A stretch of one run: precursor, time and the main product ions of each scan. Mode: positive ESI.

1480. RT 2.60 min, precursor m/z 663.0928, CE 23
88.9167 ... 2
161.8614 ... 2
202.0658 ... 2
368.0096 ... 2
413.8362 ... 2
520.0475 ... 2
546.7285 ... 2
607.3857 ... 3
663.0918 ... 100

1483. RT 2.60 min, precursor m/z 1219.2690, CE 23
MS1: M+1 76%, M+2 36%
599.1159 ... 52
599.5131 ... 2
600.1207 ... 13
601.1224 ... 3
643.1415 ... 100
644.1436 ... 5

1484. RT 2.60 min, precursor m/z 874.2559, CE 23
193.0493 ... 9
237.0762 ... 3
281.1018 ... 4
385.0934 ... 3
599.1153 ... 3
769.1793 ... 3
813.2014 ... 6
857.2288 ... 100
858.2316 ... 6

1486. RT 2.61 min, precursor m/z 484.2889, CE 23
54.9384 ... 7
59.0076 ... 8
102.9931 ... 7
122.0794 ... 8
180.9698 ... 8
202.0891 ... 13
248.8551 ... 8
283.7066 ... 8
337.1259 ... 100
355.1359 ... 56

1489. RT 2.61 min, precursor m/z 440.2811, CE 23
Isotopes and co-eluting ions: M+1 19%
149.0596 ... 3
219.1747 ... 2
310.1332 ... 2
311.1296 ... 100
440.2816 ... 12

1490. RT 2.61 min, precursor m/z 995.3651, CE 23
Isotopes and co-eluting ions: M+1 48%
108.1082 ... 17
168.1802 ... 19
193.0498 ... 29
288.9233 ... 24
350.8933 ... 70
385.0925 ... 23
421.1805 ... 17
458.4715 ... 19
505.2899 ... 15
577.1336 ... 36
599.1150 ... 100
600.1213 ... 20
709.5455 ... 18
769.1755 ... 29

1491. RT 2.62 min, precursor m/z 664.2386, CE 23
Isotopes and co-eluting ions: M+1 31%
93.0433 ... 36
104.0180 ... 39
104.8486 ... 36
104.9581 ... 40
202.0889 ... 53
225.2328 ... 34
237.9050 ... 39
268.2912 ... 40
365.2432 ... 38
453.7419 ... 36
577.1343 ... 100

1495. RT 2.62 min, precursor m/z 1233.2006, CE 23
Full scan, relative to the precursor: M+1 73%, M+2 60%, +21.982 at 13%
193.0498 ... 4
202.0889 ... 3
237.0760 ... 6
429.1187 ... 3
599.1157 ... 100
600.1203 ... 16
601.1215 ... 4
621.1615 ... 5
622.1621 ... 3
657.0750 ... 13
906.2147 ... 3
1005.2610 ... 3
1006.2485 ... 4
1198.2899 ... 4

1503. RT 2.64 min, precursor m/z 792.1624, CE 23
214.9177 ... 10
229.0036 ... 2
232.9283 ... 10
246.9426 ... 2
600.1194 ... 2
662.0894 ... 3
792.1607 ... 100

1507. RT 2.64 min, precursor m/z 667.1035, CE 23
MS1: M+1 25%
90.9766 ... 19
123.9103 ... 4
195.7840 ... 4
206.0019 ... 3
319.9712 ... 3
339.6671 ... 3
456.8738 ... 3
579.1381 ... 5
599.1157 ... 100
600.1175 ... 4
623.1628 ... 5

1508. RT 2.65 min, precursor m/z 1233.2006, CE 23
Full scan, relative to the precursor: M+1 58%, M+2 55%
599.1153 ... 19
600.1187 ... 8
601.1205 ... 3
661.0856 ... 100

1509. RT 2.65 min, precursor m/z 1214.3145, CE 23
129.9958 ... 7
202.0888 ... 9
277.1387 ... 6
309.7002 ... 6
577.1352 ... 8
599.1158 ... 100
600.1211 ... 42
621.1624 ... 12
831.5814 ... 6

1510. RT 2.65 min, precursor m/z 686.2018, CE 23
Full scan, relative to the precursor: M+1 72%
107.9667 ... 11
221.0845 ... 11
239.0952 ... 13
343.0159 ... 12
355.0702 ... 37
356.0702 ... 17
357.0671 ... 39
359.0284 ... 17
360.0298 ... 13
361.0261 ... 27
429.0887 ... 42
430.0892 ... 33
431.0869 ... 100
686.2007 ... 24

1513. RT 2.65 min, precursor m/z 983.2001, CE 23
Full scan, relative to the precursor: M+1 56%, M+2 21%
109.0231 ... 4
130.8722 ... 4
186.2303 ... 3
202.0888 ... 5
214.0168 ... 4
277.1571 ... 3
304.1075 ... 4
359.4370 ... 4
407.0733 ... 22
526.8281 ... 5
599.1157 ... 100
600.1196 ... 8
651.2819 ... 4
712.1824 ... 4

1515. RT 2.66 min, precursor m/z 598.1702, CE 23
70.8813 ... 7
72.9833 ... 8
105.1272 ... 7
120.9560 ... 7
138.9641 ... 6
299.6736 ... 7
473.7233 ... 7
526.1530 ... 7
580.1417 ... 13
581.1447 ... 100

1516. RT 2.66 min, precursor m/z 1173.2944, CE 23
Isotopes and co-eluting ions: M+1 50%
126.9535 ... 7
127.1702 ... 6
184.2091 ... 6
202.0889 ... 9
485.7976 ... 5
499.4770 ... 6
599.1148 ... 100
600.1182 ... 41
601.1224 ... 8

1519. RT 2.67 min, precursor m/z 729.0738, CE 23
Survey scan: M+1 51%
202.0889 ... 3
599.1155 ... 100
600.1193 ... 5

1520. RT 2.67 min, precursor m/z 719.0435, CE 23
599.1157 ... 100
600.1191 ... 3
661.0873 ... 2
719.0444 ... 7

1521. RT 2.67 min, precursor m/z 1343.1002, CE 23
190.8483 ... 6
346.1546 ... 2
471.3265 ... 2
599.1150 ... 100
600.1175 ... 22
601.1202 ... 5
696.2081 ... 2
766.9721 ... 11
814.0923 ... 2
826.1821 ... 2
1198.8728 ... 2

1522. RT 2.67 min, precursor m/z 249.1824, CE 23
58.9584 ... 1
103.9592 ... 2
163.0022 ... 2
163.2140 ... 2
231.1177 ... 2
249.1828 ... 100

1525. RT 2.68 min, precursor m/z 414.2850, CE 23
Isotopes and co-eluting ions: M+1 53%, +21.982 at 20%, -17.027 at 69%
52.2404 ... 75
72.6920 ... 88
106.9787 ... 78
107.7822 ... 100
111.7525 ... 91
126.4679 ... 85
160.9684 ... 78
364.5074 ... 80

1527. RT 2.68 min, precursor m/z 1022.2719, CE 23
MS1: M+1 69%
193.0498 ... 10
202.0889 ... 3
385.0918 ... 11
429.1193 ... 8
507.4366 ... 2
577.1353 ... 2
599.1162 ... 12
600.1190 ... 5
961.2177 ... 2
1005.2445 ... 100
1006.2452 ... 4

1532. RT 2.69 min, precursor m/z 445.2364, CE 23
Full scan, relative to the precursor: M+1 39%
132.9941 ... 1
285.8589 ... 1
359.0284 ... 1
445.2367 ... 100

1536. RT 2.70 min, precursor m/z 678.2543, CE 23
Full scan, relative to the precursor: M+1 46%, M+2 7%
92.9777 ... 71
97.0898 ... 62
102.1279 ... 100
103.8662 ... 72
165.0397 ... 64
285.8360 ... 65
302.0951 ... 66
335.2927 ... 60
379.3223 ... 67
379.3568 ... 61
593.5363 ... 76

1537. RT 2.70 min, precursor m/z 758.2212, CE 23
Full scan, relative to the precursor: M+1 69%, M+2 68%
149.0449 ... 14
167.0561 ... 10
221.0848 ... 10
225.0434 ... 13
239.0954 ... 16
281.0509 ... 34
295.1037 ... 9
299.0617 ... 100
355.0701 ... 52
359.0282 ... 37
369.1219 ... 6
415.0365 ... 44
429.0887 ... 62
503.1077 ... 56

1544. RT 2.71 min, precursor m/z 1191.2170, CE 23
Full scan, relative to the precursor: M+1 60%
126.9017 ... 6
152.8144 ... 6
202.0889 ... 10
208.9599 ... 6
228.9361 ... 6
256.0337 ... 6
256.8035 ... 6
284.3343 ... 7
599.1152 ... 100
600.1196 ... 36

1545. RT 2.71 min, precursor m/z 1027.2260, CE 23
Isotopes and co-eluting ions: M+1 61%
264.2910 ... 3
274.7767 ... 3
451.1010 ... 9
464.0224 ... 3
496.3596 ... 3
534.5345 ... 3
599.1152 ... 35
600.1191 ... 12
819.9180 ... 3
840.5169 ... 3
859.7943 ... 3
889.8990 ... 4
998.6075 ... 3
1027.2269 ... 100

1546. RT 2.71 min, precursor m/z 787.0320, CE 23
193.0496 ... 41
194.0530 ... 6
210.9058 ... 3
385.0915 ... 4
599.1160 ... 10
769.1761 ... 79
770.1795 ... 100

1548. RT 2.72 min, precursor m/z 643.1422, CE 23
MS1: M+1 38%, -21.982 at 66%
643.1413 ... 100

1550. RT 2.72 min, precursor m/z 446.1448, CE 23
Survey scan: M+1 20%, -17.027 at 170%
79.8901 ... 37
166.9822 ... 47
195.2388 ... 43
233.8946 ... 39
261.7815 ... 37
292.2043 ... 40
299.3369 ... 39
362.8006 ... 39
377.2336 ... 43
429.1177 ... 100

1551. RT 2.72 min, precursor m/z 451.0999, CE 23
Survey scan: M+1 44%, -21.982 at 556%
91.1022 ... 1
222.2814 ... 1
444.1631 ... 2
451.0997 ... 100

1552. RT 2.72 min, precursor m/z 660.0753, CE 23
80.9479 ... 10
82.9448 ... 100
122.9081 ... 7
177.1200 ... 7
338.1390 ... 6
540.8128 ... 8
600.1227 ... 15

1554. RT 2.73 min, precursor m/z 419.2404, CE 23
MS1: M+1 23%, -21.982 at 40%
419.2401 ... 100

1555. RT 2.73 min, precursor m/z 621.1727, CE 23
149.0233 ... 16
193.0496 ... 57
237.0757 ... 13
577.1339 ... 100

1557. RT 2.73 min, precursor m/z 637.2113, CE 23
155.9254 ... 9
301.2643 ... 10
342.6613 ... 12
483.8805 ... 9
610.1490 ... 10
620.1837 ... 100
621.1595 ... 97

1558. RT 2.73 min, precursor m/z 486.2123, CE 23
56.0826 ... 92
91.9139 ... 100
96.9704 ... 92
116.0497 ... 85
177.8333 ... 86
292.3066 ... 84

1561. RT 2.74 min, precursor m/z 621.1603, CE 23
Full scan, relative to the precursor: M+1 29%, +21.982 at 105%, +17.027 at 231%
149.0234 ... 2
193.0496 ... 7
237.0758 ... 2
577.1340 ... 14
621.1596 ... 100

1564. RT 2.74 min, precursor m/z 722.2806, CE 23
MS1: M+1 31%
123.0440 ... 10
134.8362 ... 9
173.0869 ... 9
194.0729 ... 10
200.9760 ... 11
202.0657 ... 14
207.0652 ... 12
262.8378 ... 11
418.1614 ... 11
483.8697 ... 10
599.1164 ... 13
600.1185 ... 100
601.1221 ... 11
602.1224 ... 16

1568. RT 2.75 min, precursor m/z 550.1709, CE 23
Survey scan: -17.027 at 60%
68.9131 ... 17
73.9217 ... 15
123.8863 ... 16
145.1806 ... 18
151.9937 ... 15
241.7660 ... 16
254.3028 ... 21
282.2970 ... 16
289.9980 ... 15
533.1429 ... 100

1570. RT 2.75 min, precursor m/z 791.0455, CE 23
117.0911 ... 34
175.1329 ... 24
214.9176 ... 99
232.9281 ... 100
250.9391 ... 18
661.0853 ... 26

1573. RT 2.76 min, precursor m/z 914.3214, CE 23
102.1276 ... 100
115.9080 ... 3
169.9016 ... 3
235.1761 ... 3
268.8665 ... 3
278.8933 ... 6
319.0526 ... 3
501.3915 ... 3
537.9041 ... 3
545.3951 ... 3
599.1157 ... 13
701.4745 ... 3
806.4984 ... 3

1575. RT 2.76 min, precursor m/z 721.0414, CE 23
95.9684 ... 3
200.1969 ... 3
202.0890 ... 5
425.0668 ... 3
599.1160 ... 100
600.1199 ... 7
601.1191 ... 17
661.0842 ... 4

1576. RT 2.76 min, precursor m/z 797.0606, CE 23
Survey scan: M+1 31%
90.9768 ... 12
119.9579 ... 5
187.9582 ... 5
202.0889 ... 8
220.9340 ... 39
252.1034 ... 4
255.9027 ... 5
280.3058 ... 5
374.1240 ... 5
599.1150 ... 100
600.1216 ... 9
656.1987 ... 6

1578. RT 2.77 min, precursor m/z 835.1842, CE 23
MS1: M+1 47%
599.1157 ... 1
835.1837 ... 100

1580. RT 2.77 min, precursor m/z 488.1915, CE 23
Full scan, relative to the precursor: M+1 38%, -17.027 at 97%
65.0640 ... 93
124.0474 ... 79
206.8723 ... 84
212.9759 ... 100
242.0562 ... 90
393.1352 ... 89

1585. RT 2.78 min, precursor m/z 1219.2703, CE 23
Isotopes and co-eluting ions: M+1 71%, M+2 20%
154.0463 ... 6
326.1688 ... 5
599.1153 ... 100
599.1714 ... 9
600.1171 ... 36
601.1207 ... 11
643.1417 ... 50
644.1456 ... 47
993.0209 ... 6

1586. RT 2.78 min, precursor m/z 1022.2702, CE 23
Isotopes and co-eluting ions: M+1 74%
193.0498 ... 13
202.0889 ... 2
385.0918 ... 9
386.0959 ... 5
429.1199 ... 7
430.1219 ... 3
599.1139 ... 12
600.1191 ... 3
962.2225 ... 2
1005.2471 ... 10
1006.2477 ... 100
1007.2537 ... 4

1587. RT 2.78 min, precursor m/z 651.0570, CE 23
108.0335 ... 1
165.1581 ... 1
184.0737 ... 2
353.0936 ... 1
359.0314 ... 1
426.0150 ... 1
448.2894 ... 1
651.0573 ... 100

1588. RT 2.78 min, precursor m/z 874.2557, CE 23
193.0497 ... 18
202.0889 ... 4
219.0648 ... 3
237.0760 ... 3
281.1023 ... 6
311.6852 ... 2
385.0911 ... 3
460.7062 ... 2
599.1170 ... 6
769.1757 ... 4
813.2021 ... 8
857.1237 ... 5
857.2288 ... 100
858.2318 ... 6

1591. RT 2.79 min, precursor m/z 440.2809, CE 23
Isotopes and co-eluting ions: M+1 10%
149.0600 ... 2
202.0889 ... 3
219.1748 ... 2
310.1335 ... 3
311.1296 ... 100
440.2812 ... 13

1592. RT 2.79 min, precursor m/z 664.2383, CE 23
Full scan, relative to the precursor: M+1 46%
105.8996 ... 79
163.8407 ... 77
209.7896 ... 72
245.3030 ... 78
264.9132 ... 81
285.8426 ... 79
433.7247 ... 84
462.9619 ... 78
474.2271 ... 87
491.3858 ... 76
577.1314 ... 100

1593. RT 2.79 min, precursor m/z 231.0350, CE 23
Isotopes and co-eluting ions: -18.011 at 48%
56.9515 ... 9
145.0248 ... 9
161.9339 ... 8
183.7892 ... 8
199.0093 ... 10
201.0244 ... 12
203.0851 ... 38
204.2136 ... 10
213.0250 ... 10
217.0196 ... 100
231.0349 ... 91

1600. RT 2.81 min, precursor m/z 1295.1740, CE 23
142.9389 ... 3
599.1153 ... 100
600.1182 ... 22
601.1207 ... 4
719.0450 ... 12

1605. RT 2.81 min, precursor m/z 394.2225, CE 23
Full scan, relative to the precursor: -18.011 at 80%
53.0051 ... 62
202.0657 ... 100
209.1168 ... 63

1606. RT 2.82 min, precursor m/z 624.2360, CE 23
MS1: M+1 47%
202.0888 ... 95
221.0835 ... 83
239.0947 ... 100
295.1042 ... 60
357.2241 ... 77
601.7896 ... 75

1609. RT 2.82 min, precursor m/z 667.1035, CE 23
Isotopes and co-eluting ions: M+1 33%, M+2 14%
88.0013 ... 4
90.9766 ... 23
115.8763 ... 4
116.0617 ... 3
184.0739 ... 4
243.8092 ... 4
330.0824 ... 4
502.8179 ... 4
599.1155 ... 100

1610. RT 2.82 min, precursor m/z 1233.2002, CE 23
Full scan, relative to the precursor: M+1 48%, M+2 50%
155.9887 ... 3
166.9205 ... 3
237.0762 ... 5
409.8259 ... 4
494.2559 ... 4
536.2981 ... 4
590.0463 ... 4
599.0635 ... 4
599.1158 ... 100
600.1176 ... 22
657.0743 ... 11
1176.2181 ... 4
1198.2949 ... 8

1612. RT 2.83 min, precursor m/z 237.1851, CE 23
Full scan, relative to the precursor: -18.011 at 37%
70.0645 ... 3
83.0854 ... 4
87.1086 ... 3
103.0395 ... 3
121.1009 ... 4
137.0962 ... 5
153.0910 ... 7
202.0656 ... 5
209.1173 ... 7
219.2112 ... 5
237.1851 ... 100

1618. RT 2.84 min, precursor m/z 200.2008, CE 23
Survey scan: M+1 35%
88.0756 ... 1
188.0084 ... 1
200.2008 ... 100

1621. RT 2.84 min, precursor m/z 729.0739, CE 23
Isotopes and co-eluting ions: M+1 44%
599.1152 ... 100
600.1174 ... 3
635.0825 ... 3

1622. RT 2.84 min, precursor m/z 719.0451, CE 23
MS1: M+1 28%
142.9385 ... 7
599.1156 ... 100
600.1206 ... 3
661.0872 ... 2
719.0452 ... 2

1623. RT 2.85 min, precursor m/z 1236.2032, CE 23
155.9539 ... 2
198.9950 ... 2
207.9264 ... 3
267.0907 ... 3
268.8664 ... 2
286.1982 ... 2
334.1266 ... 3
455.3865 ... 2
599.1157 ... 48
600.1186 ... 20
601.1205 ... 5
661.0858 ... 100
662.0891 ... 3
791.1567 ... 4

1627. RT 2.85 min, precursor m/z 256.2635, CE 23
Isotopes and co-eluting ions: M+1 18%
194.0091 ... 1
256.2633 ... 100

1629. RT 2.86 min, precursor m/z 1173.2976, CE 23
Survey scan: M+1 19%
143.1690 ... 6
151.1017 ... 7
180.0509 ... 5
210.0160 ... 5
367.0750 ... 6
512.2332 ... 6
599.1155 ... 100
600.1214 ... 28
602.1328 ... 5
669.4677 ... 7
804.8878 ... 6
840.6943 ... 6
1117.2308 ... 7

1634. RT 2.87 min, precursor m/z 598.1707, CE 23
156.1834 ... 19
235.1903 ... 20
262.2202 ... 21
388.3124 ... 20
401.9719 ... 20
581.1456 ... 100

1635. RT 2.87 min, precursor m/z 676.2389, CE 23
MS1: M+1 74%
117.0910 ... 79
122.0455 ... 80
146.1160 ... 100
152.8883 ... 73
159.9252 ... 86
189.2295 ... 72
344.0381 ... 79
533.4358 ... 74

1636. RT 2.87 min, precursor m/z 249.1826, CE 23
82.8749 ... 2
166.1575 ... 2
249.1829 ... 100

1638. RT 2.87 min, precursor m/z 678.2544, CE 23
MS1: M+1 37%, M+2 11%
122.0731 ... 100
135.8333 ... 93
160.8348 ... 80
177.0874 ... 96
239.2442 ... 93
280.3381 ... 94
297.2100 ... 92
555.3731 ... 92

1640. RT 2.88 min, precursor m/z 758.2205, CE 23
149.0450 ... 12
167.0557 ... 11
203.0850 ... 15
221.0850 ... 18
239.0955 ... 15
281.0512 ... 39
299.0617 ... 100
341.0184 ... 16
355.0705 ... 46
359.0285 ... 38
415.0362 ... 46
429.0889 ... 62
503.1072 ... 59
758.2242 ... 11

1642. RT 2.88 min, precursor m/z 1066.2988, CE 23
130.8463 ... 2
193.0497 ... 9
237.0766 ... 5
385.0920 ... 5
429.1179 ... 8
599.1154 ... 39
600.1188 ... 13
601.1189 ... 3
621.1656 ... 3
729.7821 ... 3
760.1611 ... 2
1005.2476 ... 6
1049.2708 ... 100
1050.2695 ... 4

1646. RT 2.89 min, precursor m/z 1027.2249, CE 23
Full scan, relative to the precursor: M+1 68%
164.8934 ... 1
168.9557 ... 1
223.8187 ... 1
348.7770 ... 1
549.4564 ... 1
599.1157 ... 9
600.1186 ... 4
601.1237 ... 1
763.5339 ... 1
1027.2266 ... 100

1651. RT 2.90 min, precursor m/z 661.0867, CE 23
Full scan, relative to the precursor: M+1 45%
82.9449 ... 1
193.0496 ... 1
633.0898 ... 1
661.0859 ... 100

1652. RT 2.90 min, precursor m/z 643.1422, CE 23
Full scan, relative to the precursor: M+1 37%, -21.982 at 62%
643.1416 ... 100

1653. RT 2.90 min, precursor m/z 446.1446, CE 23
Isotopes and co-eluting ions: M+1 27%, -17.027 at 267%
241.9622 ... 89
300.8064 ... 94
429.1190 ... 100

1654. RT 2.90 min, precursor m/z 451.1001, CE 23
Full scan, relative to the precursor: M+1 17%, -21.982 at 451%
86.9629 ... 2
165.1035 ... 1
166.1017 ... 1
167.1718 ... 1
190.2379 ... 1
196.8365 ... 1
206.9678 ... 2
286.9268 ... 2
451.0996 ... 100

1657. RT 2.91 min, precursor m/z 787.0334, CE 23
193.0496 ... 39
194.0530 ... 6
385.0919 ... 5
599.1159 ... 4
769.1760 ... 72
770.1796 ... 100

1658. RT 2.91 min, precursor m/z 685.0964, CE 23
107.9667 ... 43
221.0848 ... 12
225.0432 ... 11
239.0951 ... 16
299.0607 ... 10
341.0180 ... 8
342.0181 ... 10
355.0699 ... 46
356.0701 ... 29
359.0280 ... 33
360.0292 ... 25
429.0888 ... 77
430.0892 ... 100
600.1199 ... 43

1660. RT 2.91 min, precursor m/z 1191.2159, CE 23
148.1108 ... 5
355.1002 ... 5
576.6130 ... 5
599.1159 ... 100
600.1192 ... 24
601.1238 ... 11
605.2128 ... 5
844.9103 ... 5

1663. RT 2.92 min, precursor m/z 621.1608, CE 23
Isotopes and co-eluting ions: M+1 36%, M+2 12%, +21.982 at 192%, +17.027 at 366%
149.0232 ... 2
193.0493 ... 8
237.0757 ... 2
577.1331 ... 15
621.1591 ... 100

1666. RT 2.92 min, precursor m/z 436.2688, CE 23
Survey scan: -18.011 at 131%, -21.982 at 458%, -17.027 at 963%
81.0907 ... 72
126.0166 ... 68
136.1191 ... 69
158.1098 ... 63
184.1807 ... 66
202.0889 ... 100

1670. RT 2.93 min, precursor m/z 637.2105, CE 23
191.8332 ... 14
224.1794 ... 12
286.3035 ... 12
306.7957 ... 13
452.8499 ... 16
536.7762 ... 15
620.1840 ... 100
621.1658 ... 21

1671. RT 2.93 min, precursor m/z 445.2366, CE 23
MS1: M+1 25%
78.0090 ... 2
143.1527 ... 2
259.9275 ... 2
359.0282 ... 4
445.2370 ... 100

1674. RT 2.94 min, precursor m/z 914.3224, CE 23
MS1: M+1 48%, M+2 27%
102.1277 ... 100
217.9968 ... 3
575.1089 ... 4
599.1174 ... 14
600.1188 ... 6
619.2886 ... 4
621.6100 ... 3

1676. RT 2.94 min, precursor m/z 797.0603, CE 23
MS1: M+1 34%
90.9768 ... 13
133.0868 ... 8
145.8253 ... 7
220.9347 ... 22
307.0093 ... 6
599.1152 ... 100
600.1223 ... 9

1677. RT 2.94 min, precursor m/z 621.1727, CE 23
149.0231 ... 17
193.0494 ... 54
237.0754 ... 14
577.1332 ... 100

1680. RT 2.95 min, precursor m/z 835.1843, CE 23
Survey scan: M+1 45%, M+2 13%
599.1129 ... 1
835.1839 ... 100

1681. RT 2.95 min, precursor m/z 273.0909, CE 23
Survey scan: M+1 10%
273.0910 ... 100
273.1845 ... 2
273.2218 ... 1

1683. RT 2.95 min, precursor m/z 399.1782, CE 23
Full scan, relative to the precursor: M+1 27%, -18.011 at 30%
70.0352 ... 2
132.9198 ... 2
203.8082 ... 2
330.2638 ... 2
399.1779 ... 100

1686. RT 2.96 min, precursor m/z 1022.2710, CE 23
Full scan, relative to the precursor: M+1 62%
193.0495 ... 11
385.0912 ... 9
429.1173 ... 7
599.1145 ... 5
961.2183 ... 2
1005.2440 ... 100
1006.2449 ... 4

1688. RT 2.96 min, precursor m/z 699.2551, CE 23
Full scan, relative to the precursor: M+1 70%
74.0143 ... 76
77.9901 ... 82
80.9548 ... 78
246.7909 ... 100
248.1396 ... 79
343.6788 ... 84
572.5422 ... 79
666.8217 ... 88

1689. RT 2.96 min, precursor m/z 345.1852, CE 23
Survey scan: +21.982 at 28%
51.9632 ... 51
52.0784 ... 58
102.8766 ... 56
155.0796 ... 56
232.9280 ... 100

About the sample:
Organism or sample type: Homo sapiens
MS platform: Thermo Orbitrap Exploris 240
Strain: HFF-hTERT fibroblasts
Material: cultured fibroblast cells
Time: 24 hours post infection
Treatment: HCMV infection (TB40/E-GFP)
Sample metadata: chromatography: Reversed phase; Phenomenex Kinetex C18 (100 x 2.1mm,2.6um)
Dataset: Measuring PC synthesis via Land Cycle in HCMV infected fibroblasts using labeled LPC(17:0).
